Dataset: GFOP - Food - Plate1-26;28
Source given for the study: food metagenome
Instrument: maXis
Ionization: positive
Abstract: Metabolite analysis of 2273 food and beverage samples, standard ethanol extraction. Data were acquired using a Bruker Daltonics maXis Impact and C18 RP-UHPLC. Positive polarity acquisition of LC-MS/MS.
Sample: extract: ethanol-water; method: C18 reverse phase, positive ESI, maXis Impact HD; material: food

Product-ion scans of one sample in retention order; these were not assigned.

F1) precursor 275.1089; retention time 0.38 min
No.,Ion m/z,Relative intensity
1,70.065,38
2,128.068,48
3,144.101,74
4,184.095,118
5,212.089,64
6,240.122,87
7,258.136,41
8,275.109,1000

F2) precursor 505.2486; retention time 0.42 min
No.,Ion m/z,Relative intensity
1,85.028,64
2,97.027,25
3,127.039,34
4,145.051,146
5,163.059,44
6,301.088,1000
7,302.090,124
8,303.105,110
9,314.085,180

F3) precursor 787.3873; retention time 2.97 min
No.,Ion m/z,Relative intensity
1,138.089,66
2,155.116,226
3,166.085,80
4,183.111,192
5,347.179,69
6,429.234,70
7,470.255,105
8,487.279,82
9,505.291,218
10,531.275,85
11,532.255,109
12,533.256,77
13,549.280,765
14,550.284,294
15,551.291,93
16,567.287,119
17,607.321,67
18,712.321,79
19,729.346,1000
20,730.346,344
21,731.345,114
22,787.389,556

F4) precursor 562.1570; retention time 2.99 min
No.,Ion m/z,Relative intensity
1,105.071,42
2,133.063,131
3,143.051,25
4,161.058,1000
5,162.062,135
6,193.084,542
7,194.086,65

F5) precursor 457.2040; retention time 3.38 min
No.,Ion m/z,Relative intensity
1,413.173,37
2,455.223,29
3,457.205,1000

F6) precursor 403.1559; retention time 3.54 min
No.,Ion m/z,Relative intensity
1,285.089,67
2,303.104,362
3,304.105,46
4,403.157,1000

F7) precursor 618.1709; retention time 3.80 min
No.,Ion m/z,Relative intensity
1,107.048,111
2,331.953,137
3,351.960,86
4,393.969,187
5,413.977,123
6,415.070,192
7,415.971,141
8,445.077,187
9,455.987,227
10,475.993,269
11,477.988,408
12,483.125,122
13,501.135,338
14,513.138,155
15,517.102,137
16,531.144,231
17,540.005,1000
18,558.018,360
19,567.146,107
20,585.161,244
21,603.167,722
22,604.175,151

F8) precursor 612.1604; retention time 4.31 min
No.,Ion m/z,Relative intensity
1,85.027,24
2,301.068,44
3,327.080,36
4,349.067,131
5,350.070,20
6,379.079,85
7,383.038,27
8,401.054,21
9,403.068,23
10,413.053,28
11,415.076,33
12,419.069,49
13,420.065,24
14,433.090,51
15,434.089,22
16,451.098,403
17,452.101,53
18,469.110,1000
19,470.116,141
20,495.123,50
21,503.090,31
22,597.157,34

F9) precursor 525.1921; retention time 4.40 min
No.,Ion m/z,Relative intensity
1,107.084,20
2,119.085,38
3,135.117,80
4,147.116,34
5,153.128,22
6,203.052,49
7,203.179,49
8,219.015,20
9,243.045,90
10,245.061,102
11,261.181,61
12,263.196,44
13,271.042,39
14,279.191,137
15,280.196,29
16,287.036,413
17,288.039,34
18,289.052,1000
19,290.054,82
20,441.242,60
21,483.256,216
22,484.256,33

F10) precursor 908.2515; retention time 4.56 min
No.,Ion m/z,Relative intensity
1,285.074,1000
2,286.078,248
3,287.081,28
4,359.043,20
5,377.049,25
6,485.071,23
7,593.187,140
8,594.188,56
9,615.167,48
10,631.132,53
11,649.144,356
12,650.144,96
13,651.144,26
14,667.155,42

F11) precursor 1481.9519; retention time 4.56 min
No.,Ion m/z,Relative intensity
1,285.075,1000
2,286.078,180
3,287.080,24
4,593.187,923
5,594.191,246
6,595.193,64

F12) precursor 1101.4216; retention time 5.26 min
No.,Ion m/z,Relative intensity
1,107.048,97
2,275.087,75
3,287.090,87
4,299.090,154
5,317.101,1000
6,318.106,192
7,341.100,475
8,342.104,103
9,353.101,135
10,371.112,72
11,383.112,230
12,401.123,209
13,402.126,61
14,419.132,708
15,420.139,169
16,425.198,60
17,431.133,63
18,437.145,449
19,438.149,96
20,461.143,62
21,545.237,191
22,546.240,70
